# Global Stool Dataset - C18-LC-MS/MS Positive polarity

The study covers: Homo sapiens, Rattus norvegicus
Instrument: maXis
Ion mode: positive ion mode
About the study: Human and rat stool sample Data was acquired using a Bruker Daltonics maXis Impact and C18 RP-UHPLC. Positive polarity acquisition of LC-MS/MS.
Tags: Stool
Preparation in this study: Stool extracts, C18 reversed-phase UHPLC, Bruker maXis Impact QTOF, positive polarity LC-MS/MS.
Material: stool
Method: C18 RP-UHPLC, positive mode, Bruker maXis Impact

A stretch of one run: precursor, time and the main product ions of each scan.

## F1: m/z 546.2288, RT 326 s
440.1820 100
439.1768 98
393.1701 69
422.1573 45
404.1388 31
394.1766 29
156.0127 25
424.1648 24
421.1621 21
441.1902 21
377.1164 20
256.0655 20
546.2258 19
403.1349 17

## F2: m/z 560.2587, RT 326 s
522.0979 100
180.1035 79
417.1621 64
435.1734 53
540.1063 52
523.1010 48
504.0859 43
156.0135 39
541.1134 38
261.1484 35
244.1229 29
245.1275 28
218.1086 27
303.1745 27

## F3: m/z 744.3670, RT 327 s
303.1733 100
180.1033 100
317.1158 17
181.1048 16
304.1763 14
166.0882 8
442.1991 7
257.0934 6
301.1558 5
177.1118 5
744.3658 5
131.0779 5
124.0802 5
154.0543 5

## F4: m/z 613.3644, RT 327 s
133.0873 100
180.1029 56
177.1127 48
275.1048 35
595.1779 30
365.1494 26
245.1198 26
287.0946 25
137.0610 24
276.1031 24
156.0055 24
257.0948 22
131.0719 22
419.2302 22

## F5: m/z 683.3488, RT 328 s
435.1941 100
683.3470 51
436.1973 43
317.1167 11
559.2737 7
180.1053 7
136.0760 7
560.2784 6
437.2045 6
249.1607 5
375.1737 5
241.0880 5
120.0805 5

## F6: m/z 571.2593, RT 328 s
317.1160 100
234.1125 44
299.1043 33
130.0658 31
536.1141 29
554.1239 29
318.1194 21
180.1039 19
236.1302 13
300.1078 11
303.1718 10
518.0970 9
287.1084 8
555.1245 8

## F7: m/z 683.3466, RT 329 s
435.1929 100
683.3453 49
436.1971 26
559.2668 10
437.1969 8
317.1140 7
560.2740 7
136.0760 7
180.1044 6
137.0587 4
249.1600 4

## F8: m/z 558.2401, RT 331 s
180.1027 100
303.1714 26
181.1051 10
124.0757 6
304.1737 5

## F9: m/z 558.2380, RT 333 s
180.1021 100
303.1706 24
181.1048 10
124.0757 6
304.1732 6

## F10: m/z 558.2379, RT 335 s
180.1024 100
303.1701 29
181.1047 11
124.0753 7
304.1727 4

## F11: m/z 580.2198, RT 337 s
202.0837 100
325.1512 64
180.1006 40
203.0874 21
303.1672 19
326.1559 16
160.0411 15
278.0529 14
146.0570 13
138.0894 13
458.1622 12
317.1141 12
302.1512 12
222.1111 11

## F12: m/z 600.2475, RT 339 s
180.1016 100
303.1686 28
181.1045 13
124.0749 8
317.1105 5
275.1017 4
